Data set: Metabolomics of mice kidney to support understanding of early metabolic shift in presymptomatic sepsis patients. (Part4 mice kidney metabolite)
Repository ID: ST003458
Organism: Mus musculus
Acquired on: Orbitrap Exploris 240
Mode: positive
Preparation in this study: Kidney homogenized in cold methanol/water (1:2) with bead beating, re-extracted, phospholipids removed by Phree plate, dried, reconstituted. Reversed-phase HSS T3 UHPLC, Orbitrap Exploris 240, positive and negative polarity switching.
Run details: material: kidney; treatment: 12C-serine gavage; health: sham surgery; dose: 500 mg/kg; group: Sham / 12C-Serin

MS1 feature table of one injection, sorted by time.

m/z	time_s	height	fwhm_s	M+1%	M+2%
288.155	375	6.8e5	3	-	-
310.137	375	6.5e5	3	-	-
324.156	375	5.9e5	3	-	-
387.297	375	5.7e5	3	-	-
822.469	375	5.0e5	2	-	-
346.138	375	4.6e5	3	-	-
657.776	375	4.5e5	3	-	-
658.377	375	4.2e5	3	-	-
822.218	375	3.8e5	3	-	-
548.648	375	3.7e5	3	-	-
385.257	375	3.5e5	2	-	-
284.081	375	2.8e5	3	-	-
658.578	375	2.3e5	3	-	-
332.182	375	2.1e5	5	-	-
239.137	376	1.7e6	3	11	-
580.807	376	1.3e6	3	64	-
274.176	376	1.1e6	3	-	-
314.208	376	1.0e6	3	-	-
296.158	376	9.9e5	3	-	-
681.353	376	7.3e5	3	74	-
658.177	376	7.2e5	3	-	-
185.128	376	6.3e5	3	-	-
454.571	376	5.0e5	3	91	-
607.273	376	4.3e5	3	-	-
346.690	376	3.6e5	3	-	-
317.111	376	3.6e5	3	-	-
410.200	376	3.3e5	3	55	-
614.797	376	3.2e5	3	-	-
654.877	376	2.1e5	3	-	-
593.814	376	1.9e5	3	71	-
370.195	376	1.8e5	5	-	-
363.243	376	7.6e5	3	38	-
508.272	376	4.4e5	3	-	-
787.432	376	2.8e5	3	-	-
366.166	376	2.5e5	3	-	-
530.294	376	2.4e5	3	-	-
422.222	376	2.4e5	3	-	-
604.830	376	2.2e5	3	-	-
104.071	376	2.0e5	6	-	-
281.113	377	1.6e6	3	-	-
520.252	377	5.6e5	3	95	-
209.138	377	3.4e5	3	-	-
805.908	377	3.3e5	3	83	-
297.144	377	2.8e5	4	-	-
553.279	377	2.6e5	3	93	-
557.245	377	2.3e5	3	-	-
318.184	377	2.3e5	3	-	-
779.874	377	2.2e5	3	-	-
329.218	378	7.2e5	3	-	-
348.138	378	4.0e5	3	-	-
396.936	378	3.0e5	3	-	-
657.285	378	2.1e5	3	-	-
560.666	378	2.0e5	3	-	-
357.213	378	1.9e5	7	-	-
359.229	378	1.9e5	8	-	-
451.267	378	1.8e5	5	-	-
500.585	378	1.6e6	3	80	-
275.160	378	1.2e6	3	-	-
606.323	378	1.1e6	3	64	-
690.589	378	9.7e5	3	-	-
293.150	378	9.4e5	3	-	-
690.789	378	9.2e5	3	-	-
750.374	378	7.6e5	3	78	-
863.235	378	7.4e5	3	-	-
482.274	378	7.0e5	3	33	-
570.804	378	6.4e5	3	55	-
690.990	378	5.8e5	3	-	-
659.372	378	5.4e5	3	-	-
690.390	378	5.4e5	3	-	-
527.355	378	5.1e5	3	-	-
225.123	378	5.1e5	3	-	-
625.003	378	4.9e5	3	87	-
576.312	378	4.6e5	3	-	-
316.187	378	4.5e5	3	-	-
371.193	378	3.7e5	3	-	-
862.733	378	3.1e5	3	75	-
691.191	378	2.7e5	3	-	-
575.826	378	2.6e5	3	-	-
490.910	379	1.5e6	3	94	-
302.208	379	1.4e6	3	16	-
441.788	379	1.4e6	3	54	-
743.456	379	1.3e6	3	144	-
735.862	379	1.0e6	3	89	-
358.207	379	7.8e5	3	-	-
509.298	379	7.3e5	3	-	-
780.942	379	7.1e5	3	99	-
862.984	379	6.4e5	3	-	-
409.208	379	5.5e5	3	-	-
495.756	379	5.4e5	3	-	-
213.160	379	5.1e5	3	-	-
676.904	379	4.9e5	3	69	-
481.941	379	4.2e5	3	-	-
324.190	379	4.1e5	3	-	-
227.175	379	3.6e5	5	-	-
648.682	379	3.5e5	3	-	-
566.336	379	3.5e5	3	56	-
557.844	379	3.3e5	3	66	-
558.094	379	3.3e5	3	-	-
615.653	379	3.2e5	3	-	-
575.991	379	2.3e5	3	-	-
294.861	379	2.2e5	3	-	-
267.134	380	1.9e6	3	-	-
308.161	380	1.6e6	3	-	-
72.081	380	1.6e6	3	-	-
447.318	380	1.2e6	3	-	-
467.562	380	7.4e5	3	89	-
359.266	380	6.1e5	3	-	-
642.315	380	5.9e5	3	-	-
833.107	380	5.7e5	3	-	-
330.143	380	5.3e5	3	-	-
832.439	380	5.3e5	3	-	-
132.102	380	5.0e5	3	-	-
269.126	380	4.9e5	3	-	-
300.192	380	4.6e5	4	-	-
700.840	380	4.6e5	3	-	-
331.095	380	3.9e5	3	-	-
289.116	380	3.7e5	3	-	-
604.219	380	3.7e5	3	-	-
185.165	380	3.4e5	3	-	-
516.293	380	3.1e5	4	-	-
770.922	380	3.0e5	3	111	-
500.356	380	2.9e5	5	-	-
687.032	380	2.1e5	3	-	-
380.218	380	1.7e6	3	19	-
295.165	380	1.1e6	3	-	-
509.279	380	9.5e5	3	-	-
379.712	380	8.2e5	3	-	-
601.854	380	8.1e5	3	57	-
460.313	380	5.1e5	3	-	-
468.288	380	4.3e5	3	-	-
751.383	380	3.9e5	4	-	-
659.610	380	3.8e5	4	-	-
602.658	380	3.5e5	3	106	-
402.200	380	3.4e5	3	-	-
577.315	380	2.5e5	3	-	-
199.144	380	2.2e5	3	-	-
690.707	380	1.8e5	3	-	-
130.159	381	2.0e6	3	-	-
259.105	381	1.2e6	3	-	-
458.309	381	6.0e5	3	-	-
898.832	381	5.8e5	3	-	-
898.633	381	5.7e5	3	-	-
387.272	381	5.0e5	5	-	-
899.033	381	4.9e5	3	-	-
654.856	381	4.0e5	3	-	-
694.905	381	3.9e5	3	76	-
436.905	381	3.7e5	3	65	-
633.678	381	3.5e5	3	-	-
557.948	381	3.2e5	3	96	-
183.102	381	3.1e5	5	-	-
671.384	381	3.1e5	3	-	-
878.807	381	3.0e5	3	-	-
576.925	381	2.9e5	3	114	-
418.265	381	2.8e5	3	-	-
332.218	381	2.7e5	7	-	-
354.200	381	2.2e5	5	-	-
467.734	382	1.2e6	2	-	-
726.895	382	1.0e6	3	90	-
450.749	382	8.9e5	3	-	-
521.264	382	5.6e5	3	95	-
292.129	382	5.5e5	3	-	-
480.769	382	5.3e5	3	-	-
418.891	382	4.4e5	3	54	-
912.481	382	4.3e5	3	-	-
653.738	382	4.1e5	3	-	-
678.340	382	3.9e5	3	-	-
684.370	382	3.1e5	4	-	-
546.269	382	3.0e5	3	-	-
172.133	382	2.7e5	3	-	-
531.315	382	2.6e5	4	-	-
621.332	382	2.3e5	3	-	-
737.884	382	2.0e5	5	76	-
421.281	382	1.9e5	5	-	-
327.201	382	1.4e6	3	-	-
821.444	382	1.2e6	3	91	-
598.393	382	1.1e6	3	32	-
547.966	382	1.0e6	3	91	-
627.837	382	9.7e5	3	64	-
593.317	382	9.1e5	3	52	-
590.334	382	8.9e5	3	126	-
299.700	382	8.8e5	3	35	-
485.280	382	8.6e5	3	66	-
627.591	382	7.9e5	3	-	-
627.340	382	7.1e5	3	-	-
855.218	382	6.0e5	2	-	-
855.018	382	4.6e5	3	-	-
441.264	382	4.3e5	3	-	-
781.393	382	4.2e5	3	86	-
561.958	382	3.8e5	3	116	-
503.325	382	3.6e5	3	-	-
855.419	382	3.5e5	3	-	-
395.727	382	2.9e5	4	50	-
508.791	382	2.3e5	4	-	-
569.987	382	2.2e5	3	125	-
492.288	383	2.0e6	3	48	-
522.291	383	1.3e6	3	74	-
570.859	383	1.1e6	3	59	-
565.306	383	1.1e6	3	115	-
272.186	383	1.1e6	3	-	-
507.267	383	1.1e6	3	58	-
